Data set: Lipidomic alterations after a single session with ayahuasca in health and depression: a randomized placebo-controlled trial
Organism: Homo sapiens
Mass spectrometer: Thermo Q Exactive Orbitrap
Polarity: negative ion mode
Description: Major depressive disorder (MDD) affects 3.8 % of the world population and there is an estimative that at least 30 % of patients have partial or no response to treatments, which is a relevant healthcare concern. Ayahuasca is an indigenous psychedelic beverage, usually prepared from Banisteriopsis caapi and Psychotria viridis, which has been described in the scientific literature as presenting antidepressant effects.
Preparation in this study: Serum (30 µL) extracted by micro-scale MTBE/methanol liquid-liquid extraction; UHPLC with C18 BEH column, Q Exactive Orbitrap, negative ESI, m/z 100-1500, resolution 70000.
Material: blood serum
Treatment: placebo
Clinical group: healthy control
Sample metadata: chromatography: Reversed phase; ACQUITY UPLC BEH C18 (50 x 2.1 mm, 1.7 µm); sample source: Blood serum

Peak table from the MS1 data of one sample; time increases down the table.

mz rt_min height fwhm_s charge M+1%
621.001 12.12 2.5e5 14 - -
355.213 12.12 2.2e5 17 - -
359.208 12.13 4.3e5 81 - -
433.208 12.13 4.1e5 74 - -
473.275 12.13 4.0e5 6 - -
217.013 12.13 3.4e5 6 - -
523.256 12.13 3.2e5 16 - -
495.224 12.13 2.7e5 8 - -
395.183 12.13 1.7e5 6 - -
112.077 12.14 2.6e5 24 - -
361.223 12.15 4.3e5 67 - -
325.201 12.15 3.6e5 84 - -
256.200 12.15 3.4e5 81 - -
459.224 12.15 2.6e5 17 - -
431.265 12.15 2.5e5 42 - -
299.113 12.15 2.1e5 13 - -
241.181 12.17 4.5e5 49 - -
239.129 12.17 4.4e5 95 - -
417.322 12.17 4.3e5 53 - -
283.155 12.17 4.0e5 69 - -
401.181 12.17 3.1e5 87 - -
483.173 12.17 2.6e5 40 - -
233.103 12.17 2.4e5 17 - -
214.190 12.17 2.1e5 4 - -
371.244 12.17 1.9e5 17 - -
313.202 12.17 1.8e5 9 - -
285.135 12.18 4.4e5 89 - -
340.294 12.18 3.2e5 40 - -
297.171 12.18 2.7e5 22 - -
137.061 12.18 2.6e5 71 - -
279.101 12.18 2.5e5 17 - -
313.275 12.18 2.5e5 9 - -
508.240 12.18 2.4e5 8 - -
287.045 12.18 2.1e5 12 - -
313.175 12.19 3.7e5 79 - -
475.291 12.19 3.4e5 45 - -
198.114 12.19 3.3e5 95 - -
373.150 12.19 2.3e5 9 - -
173.004 12.19 2.2e5 11 - -
149.061 12.19 2.1e5 19 - -
323.126 12.19 2.0e5 17 - -
343.249 12.19 1.9e5 14 - -
353.200 12.20 2.0e5 5 - -
501.271 12.20 1.9e5 5 - -
294.179 12.21 4.2e5 60 - -
127.076 12.21 3.9e5 102 - -
457.281 12.21 3.6e5 72 - -
211.098 12.21 3.1e5 19 - -
343.140 12.21 3.0e5 25 - -
215.129 12.22 4.5e5 50 - -
319.176 12.22 3.5e5 95 - -
321.155 12.22 2.9e5 52 - -
377.182 12.22 2.3e5 8 - -
169.051 12.22 1.7e5 9 - -
371.171 12.24 4.2e5 99 - -
445.208 12.24 3.4e5 97 - -
283.228 12.24 2.9e5 58 - -
197.963 12.24 2.7e5 57 - -
293.080 12.24 2.6e5 32 - -
214.109 12.24 2.3e5 23 - -
413.327 12.24 2.3e5 9 - -
383.244 12.24 2.2e5 5 - -
234.976 12.24 1.8e5 5 - -
337.106 12.24 1.8e5 9 - -
347.171 12.25 4.6e5 85 - -
357.156 12.25 3.0e5 35 - -
547.312 12.25 2.6e5 19 - -
371.280 12.25 2.6e5 38 - -
353.173 12.25 2.5e5 11 - -
670.574 12.25 2.5e5 7 - -
141.022 12.25 2.4e5 5 - -
229.038 12.25 2.3e5 5 - -
301.011 12.25 2.1e5 6 - -
325.142 12.25 1.9e5 4 - -
141.053 12.25 1.9e5 9 - -
194.989 12.25 1.9e5 7 - -
229.181 12.26 3.7e5 86 - -
353.306 12.26 2.8e5 45 - -
267.124 12.26 2.6e5 24 - -
315.254 12.26 2.4e5 38 - -
394.271 12.26 1.9e5 8 - -
383.280 12.27 3.9e5 79 - -
266.151 12.27 3.9e5 93 - -
173.082 12.27 3.5e5 134 - -
208.016 12.27 2.6e5 27 - -
125.043 12.27 2.6e5 4 - -
471.259 12.27 2.3e5 10 - -
197.118 12.27 2.2e5 22 - -
285.171 12.29 4.3e5 83 - -
295.095 12.29 3.6e5 12 - -
261.134 12.29 3.1e5 63 - -
450.198 12.29 2.8e5 53 - -
255.088 12.29 2.6e5 29 - -
395.353 12.29 2.5e5 10 - -
413.255 12.29 2.2e5 4 - -
392.156 12.29 2.2e5 13 - -
287.150 12.30 4.0e5 94 - -
222.952 12.30 2.0e5 11 - -
468.307 12.31 2.8e5 7 - -
447.271 12.31 2.8e5 4 - -
241.072 12.31 2.6e5 4 - -
536.271 12.31 2.2e5 17 - -
135.045 12.31 2.0e5 8 - -
355.213 12.31 1.9e5 6 - -
509.353 12.32 2.5e5 6 - -
141.023 12.32 2.4e5 9 - -
154.947 12.32 2.1e5 11 - -
311.186 12.32 1.9e5 4 - -
469.029 12.32 1.8e5 5 - -
141.012 12.32 1.8e5 8 - -
271.155 12.33 3.2e5 84 - -
203.093 12.33 2.9e5 37 - -
533.295 12.33 2.5e5 9 - -
284.991 12.33 2.4e5 6 - -
287.994 12.33 2.2e5 9 - -
358.962 12.33 2.2e5 9 - -
443.228 12.33 2.2e5 30 - -
439.379 12.33 2.0e5 7 - -
127.040 12.34 2.7e5 45 - -
379.198 12.34 2.7e5 20 - -
475.175 12.34 2.3e5 5 - -
261.171 12.34 2.0e5 4 - -
287.114 12.36 4.7e5 96 - -
424.179 12.36 2.5e5 9 - -
501.307 12.36 2.5e5 7 - -
395.184 12.36 2.1e5 13 - -
253.108 12.37 2.8e5 35 - -
355.153 12.37 2.7e5 51 - -
531.281 12.37 2.7e5 28 - -
283.118 12.37 2.6e5 37 - -
423.421 12.37 2.6e5 25 - -
427.234 12.37 2.4e5 24 - -
353.014 12.37 2.1e5 14 - -
357.228 12.38 3.1e5 91 - -
517.265 12.38 1.8e5 8 - -
495.442 12.39 2.7e5 16 - -
166.087 12.39 2.2e5 12 - -
377.967 12.39 2.0e5 3 - -
259.082 12.40 2.3e5 14 - -
425.364 12.40 2.2e5 5 - -
367.153 12.42 4.2e5 69 - -
494.224 12.42 2.7e5 10 - -
431.265 12.42 2.7e5 16 - -
469.158 12.42 2.7e5 14 - -
277.129 12.42 2.4e5 9 - -
509.355 12.42 2.3e5 32 - -
427.306 12.42 2.2e5 6 - -
323.127 12.42 2.1e5 11 - -
381.132 12.42 2.0e5 6 - -
459.296 12.42 1.8e5 7 - -
144.111 12.43 2.2e5 9 - -
214.189 12.43 2.0e5 6 - -
489.191 12.44 2.8e5 20 - -
766.539 12.44 2.7e5 15 - -
172.106 12.44 2.2e5 11 - -
452.214 12.44 2.1e5 6 - -
255.160 12.45 3.1e5 33 - -
321.155 12.45 2.7e5 9 - -
467.374 12.45 2.6e5 9 - -
279.100 12.45 2.4e5 6 - -
447.035 12.45 2.4e5 14 - -
432.951 12.45 2.1e5 4 - -
447.271 12.45 2.0e5 7 - -
320.110 12.47 2.3e5 27 - -
397.200 12.47 2.2e5 27 - -
116.921 12.47 2.0e5 8 - -
436.182 12.48 2.3e5 7 - -
355.176 12.49 2.2e5 8 - -
355.213 12.49 2.2e5 4 - -
234.976 12.49 2.0e5 12 - -
515.284 12.49 2.0e5 6 - -
353.270 12.49 1.9e5 8 - -
285.271 12.50 4.0e5 84 - -
313.275 12.50 2.1e5 4 - -
331.213 12.50 2.0e5 9 - -
227.093 12.51 4.2e5 104 - -
199.134 12.51 3.9e5 102 - -
184.098 12.51 3.7e5 84 - -
295.095 12.51 3.0e5 47 - -
392.156 12.51 2.3e5 4 - -
325.165 12.51 1.9e5 9 - -
443.046 12.51 1.8e5 5 - -
327.191 12.53 4.1e5 64 - -
215.165 12.53 3.8e5 10 - -
351.252 12.53 2.4e5 18 - -
197.118 12.53 2.3e5 6 - -
135.045 12.53 2.2e5 23 - -
341.223 12.53 1.9e5 15 - -
394.270 12.53 1.8e5 4 - -
464.214 12.53 1.8e5 7 - -
247.119 12.54 2.3e5 20 - -
397.245 12.54 1.9e5 6 - -
145.087 12.54 1.9e5 9 - -
281.140 12.54 1.6e5 7 - -
201.150 12.55 2.5e5 7 - -
233.103 12.55 2.0e5 22 - -
549.525 12.55 2.0e5 5 - -
487.254 12.55 1.9e5 5 - -
280.979 12.55 1.9e5 17 - -
369.168 12.55 1.8e5 7 - -
317.037 12.56 2.0e5 4 - -
359.244 12.56 1.9e5 6 - -
253.143 12.57 2.8e5 17 - -
208.016 12.57 2.7e5 12 - -
522.255 12.57 2.3e5 6 - -
415.270 12.57 1.9e5 7 - -
492.245 12.57 1.8e5 5 - -
111.045 12.57 1.8e5 4 - -
329.197 12.59 2.3e5 9 - -
279.164 12.59 2.1e5 22 - -
275.114 12.59 1.8e5 7 - -
352.213 12.60 1.9e5 5 - -
452.214 12.60 1.7e5 10 - -
537.488 12.61 2.6e5 8 - -
141.023 12.61 2.4e5 14 - -
282.252 12.61 2.0e5 9 - -
424.388 12.61 1.9e5 15 - -
438.198 12.61 1.9e5 5 - -
133.992 12.62 3.5e5 86 - -
478.229 12.62 2.5e5 10 - -
459.223 12.62 2.2e5 20 - -
112.077 12.63 3.1e5 22 - -
514.304 12.63 2.4e5 6 - -
413.254 12.63 1.8e5 14 - -
319.140 12.65 2.6e5 18 - -
129.031 12.65 2.2e5 4 - -
153.023 12.65 2.1e5 27 - -
141.053 12.65 2.0e5 19 - -
207.066 12.65 1.8e5 4 - -
321.155 12.66 2.1e5 16 - -
341.306 12.66 2.1e5 13 - -
395.166 12.66 1.9e5 7 - -
368.242 12.66 1.9e5 6 - -
214.189 12.66 1.8e5 9 - -
353.199 12.66 1.6e5 6 - -
531.317 12.67 2.2e5 7 - -
397.245 12.67 2.1e5 10 - -
341.206 12.67 1.8e5 4 - -
362.982 12.67 1.8e5 8 - -
311.150 12.68 3.0e5 52 - -
520.280 12.68 2.3e5 13 - -
403.270 12.68 2.3e5 14 - -
471.260 12.68 2.0e5 7 - -
431.192 12.68 2.0e5 6 - -
549.525 12.68 2.0e5 14 - -
257.240 12.69 3.2e5 23 - -
231.124 12.69 2.6e5 43 - -
355.176 12.69 2.4e5 9 - -
469.158 12.69 2.3e5 22 - -
385.223 12.69 2.1e5 9 - -
269.103 12.69 2.1e5 7 - -
137.061 12.69 2.0e5 4 - -
125.061 12.69 1.9e5 18 - -
491.286 12.69 1.7e5 6 - -
407.148 12.69 1.6e5 6 - -
467.374 12.69 1.6e5 4 - -
203.030 12.71 3.6e5 43 - -
211.098 12.71 2.8e5 28 - -
291.145 12.71 2.6e5 40 - -
227.053 12.71 2.6e5 4 - -
494.224 12.71 2.4e5 18 - -
377.218 12.71 2.3e5 8 - -
379.198 12.71 2.3e5 14 - -
523.020 12.71 2.2e5 7 - -
234.976 12.71 2.1e5 25 - -
475.291 12.71 1.9e5 11 - -
369.168 12.71 1.8e5 7 - -
359.244 12.71 1.8e5 4 - -
214.109 12.71 1.7e5 12 - -
116.921 12.71 1.6e5 7 - -
323.127 12.72 2.5e5 32 - -
523.256 12.72 2.3e5 10 - -
126.905 12.72 2.2e5 7 - -
424.179 12.72 2.2e5 19 - -
313.275 12.72 2.0e5 6 - -
327.218 12.72 1.9e5 22 - -
283.119 12.73 2.7e5 18 - -
186.031 12.74 1.7e5 10 - -
478.229 12.75 2.7e5 12 - -
253.085 12.75 2.4e5 17 - -
343.140 12.75 2.0e5 9 - -
245.176 12.75 1.9e5 6 - -
329.233 12.77 3.5e5 25 - -
197.082 12.77 2.3e5 5 - -
243.197 12.77 2.3e5 9 - -
216.994 12.77 2.2e5 21 - -
293.116 12.77 1.9e5 24 - -
212.129 12.78 4.5e5 87 - -
436.182 12.78 2.5e5 27 - -
208.016 12.78 2.2e5 17 - -
358.962 12.78 2.0e5 5 - -
480.245 12.78 2.0e5 8 - -
149.061 12.78 1.9e5 10 - -
399.275 12.78 1.5e5 9 - -
353.137 12.79 4.6e5 44 - -
341.137 12.79 3.6e5 73 - -
411.179 12.79 3.4e5 89 - -
286.003 12.79 3.0e5 48 - -
425.276 12.79 2.8e5 13 - -
508.240 12.79 2.8e5 15 - -
509.252 12.79 2.7e5 38 - -
351.158 12.79 2.5e5 23 - -
492.245 12.79 2.5e5 8 - -
511.331 12.79 2.3e5 32 - -
397.200 12.79 2.1e5 21 - -
339.122 12.79 2.1e5 9 - -
501.271 12.79 2.0e5 6 - -
487.290 12.79 1.9e5 9 - -
395.184 12.80 2.7e5 31 - -
287.994 12.80 2.3e5 43 - -
401.254 12.80 2.0e5 9 - -
220.981 12.80 1.7e5 7 - -
108.996 12.81 3.7e5 68 - -
360.017 12.81 2.8e5 62 - -
395.148 12.81 2.8e5 18 - -
437.195 12.81 2.7e5 39 - -
385.260 12.81 2.1e5 7 - -
495.442 12.81 1.9e5 5 - -
439.210 12.81 1.7e5 4 - -
459.970 12.81 1.5e5 12 - -
552.266 12.83 1.8e5 8 - -
297.171 12.83 1.5e5 6 - -
337.142 12.84 3.0e5 61 - -
343.212 12.84 2.7e5 33 - -
145.087 12.84 2.2e5 12 - -
133.992 12.85 2.5e5 19 - -
392.156 12.85 2.4e5 20 - -
255.160 12.85 2.4e5 24 - -
341.161 12.85 2.0e5 10 - -
367.134 12.85 1.6e5 4 - -
341.223 12.86 2.5e5 20 - -
334.970 12.86 2.4e5 22 - -
182.950 12.86 2.3e5 27 - -
359.244 12.86 2.0e5 9 - -
116.921 12.86 1.8e5 7 - -
313.275 12.86 1.6e5 6 - -
314.168 12.88 1.9e5 12 - -
363.158 12.88 1.9e5 9 - -
410.163 12.89 3.5e5 113 - -
381.168 12.89 3.3e5 53 - -
321.111 12.89 3.3e5 58 - -
126.905 12.89 2.3e5 16 - -
267.124 12.89 2.0e5 19 - -
380.157 12.89 2.0e5 4 - -
525.247 12.89 1.8e5 10 - -
260.946 12.90 3.5e5 19 - -
382.131 12.90 2.3e5 6 - -
325.106 12.90 2.2e5 17 - -
498.170 12.90 1.9e5 4 - -
351.122 12.91 3.9e5 81 - -
395.166 12.91 2.4e5 20 - -
297.111 12.91 2.0e5 12 - -
395.353 12.91 1.7e5 4 - -
313.202 12.91 1.6e5 19 - -
467.206 12.92 3.3e5 62 - -
230.915 12.92 3.2e5 15 - -
381.132 12.92 2.5e5 30 - -
311.223 12.92 2.3e5 24 - -
464.213 12.92 1.7e5 6 - -
363.122 12.92 1.6e5 8 - -
451.211 12.94 4.0e5 37 - -
381.205 12.94 2.3e5 17 - -
411.215 12.94 2.2e5 14 - -
415.174 12.94 2.1e5 6 - -
382.341 12.94 1.7e5 7 - -
401.181 12.94 1.6e5 5 - -
137.027 12.95 4.2e5 6 - -
423.179 12.95 3.6e5 107 - -
343.037 12.95 2.8e5 29 - -
357.132 12.95 2.3e5 17 - -
413.195 12.95 2.2e5 6 - -
491.244 12.95 2.0e5 6 - -
481.222 12.95 1.9e5 9 - -
165.067 12.95 1.6e5 6 - -
352.945 12.95 1.5e5 5 - -
349.142 12.96 3.9e5 45 - -
279.100 12.96 3.1e5 15 - -
214.109 12.96 2.1e5 13 - -
487.254 12.96 1.9e5 4 - -
486.309 12.96 1.8e5 9 - -
141.092 12.96 1.5e5 9 - -
264.161 12.96 1.4e5 5 - -
311.127 12.97 3.5e5 88 - -
325.142 12.97 3.3e5 50 - -
255.088 12.97 2.7e5 40 - -
335.236 12.97 2.5e5 11 - -
670.573 12.97 2.5e5 33 - -
425.158 12.97 2.1e5 4 - -
152.936 12.97 1.9e5 14 - -
309.111 12.98 3.4e5 57 - -
286.969 12.98 2.5e5 9 - -
293.080 12.98 2.4e5 27 - -
127.040 12.98 2.1e5 31 - -
435.216 12.98 2.0e5 6 - -
418.215 12.98 1.8e5 6 - -
145.087 12.98 1.7e5 5 - -
155.911 13.00 2.9e5 12 - -
295.131 13.00 2.0e5 14 - -
197.082 13.00 2.0e5 7 - -
321.155 13.00 1.9e5 6 - -
